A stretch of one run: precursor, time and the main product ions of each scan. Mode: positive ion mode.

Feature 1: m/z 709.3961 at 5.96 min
708.382:9 709.393:100 709.547:3

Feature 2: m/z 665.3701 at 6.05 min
133.085:1 665.368:100

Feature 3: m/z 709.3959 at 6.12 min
89.059:1 133.085:1 147.043:1 709.393:100

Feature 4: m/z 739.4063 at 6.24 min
739.404:100 739.518:3

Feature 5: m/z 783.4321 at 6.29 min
783.429:100

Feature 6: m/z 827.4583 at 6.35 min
827.456:100 827.650:3

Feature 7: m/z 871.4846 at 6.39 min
871.481:100

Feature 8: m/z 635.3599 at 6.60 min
634.350:7 635.357:100

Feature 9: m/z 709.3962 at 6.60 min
709.393:100 709.548:3

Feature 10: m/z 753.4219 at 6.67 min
753.420:100 753.590:3

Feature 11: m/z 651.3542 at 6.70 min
650.377:13 651.351:100

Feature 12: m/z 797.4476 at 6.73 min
797.445:100

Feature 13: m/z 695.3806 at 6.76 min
490.886:1 695.384:100

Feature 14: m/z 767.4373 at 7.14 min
767.435:100 767.553:4 767.608:3

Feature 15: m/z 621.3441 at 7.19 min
621.341:100

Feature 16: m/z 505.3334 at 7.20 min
505.301:100

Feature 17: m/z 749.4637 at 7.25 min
50.900:1 53.015:1 81.067:1 149.983:1 225.082:1 235.064:1 235.784:1 308.934:1 344.653:1 395.801:1 413.226:1 609.216:1 622.453:1 694.579:1 719.559:1 749.461:100

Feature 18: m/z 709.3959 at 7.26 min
709.394:100

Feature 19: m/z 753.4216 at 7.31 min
753.419:100 753.537:3 753.588:4

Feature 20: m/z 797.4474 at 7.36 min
797.445:100 797.573:4 797.628:3

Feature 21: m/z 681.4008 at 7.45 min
681.398:100 681.542:3

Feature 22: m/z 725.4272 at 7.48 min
208.242:1 725.423:100

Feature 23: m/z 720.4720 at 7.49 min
57.000:7 77.006:9 97.917:9 99.000:8 112.948:9 156.050:9 180.912:8 199.131:100 204.989:9 211.093:8 213.148:20 224.746:8 225.148:10 247.082:8 253.834:8 356.006:9 357.852:9 372.821:9 407.188:9 498.309:9 506.177:11 592.332:9 626.781:8 674.212:10

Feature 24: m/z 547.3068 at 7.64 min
547.304:100

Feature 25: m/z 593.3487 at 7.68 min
592.334:17 593.343:100

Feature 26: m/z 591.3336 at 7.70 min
519.311:1 591.329:100

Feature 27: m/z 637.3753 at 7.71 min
636.360:31 637.370:100

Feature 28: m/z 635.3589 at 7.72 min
635.357:100

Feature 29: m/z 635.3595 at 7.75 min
635.380:100

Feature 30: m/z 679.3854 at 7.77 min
679.383:100

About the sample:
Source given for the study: environmental samples
Mass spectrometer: LTQ Orbitrap Elite
Study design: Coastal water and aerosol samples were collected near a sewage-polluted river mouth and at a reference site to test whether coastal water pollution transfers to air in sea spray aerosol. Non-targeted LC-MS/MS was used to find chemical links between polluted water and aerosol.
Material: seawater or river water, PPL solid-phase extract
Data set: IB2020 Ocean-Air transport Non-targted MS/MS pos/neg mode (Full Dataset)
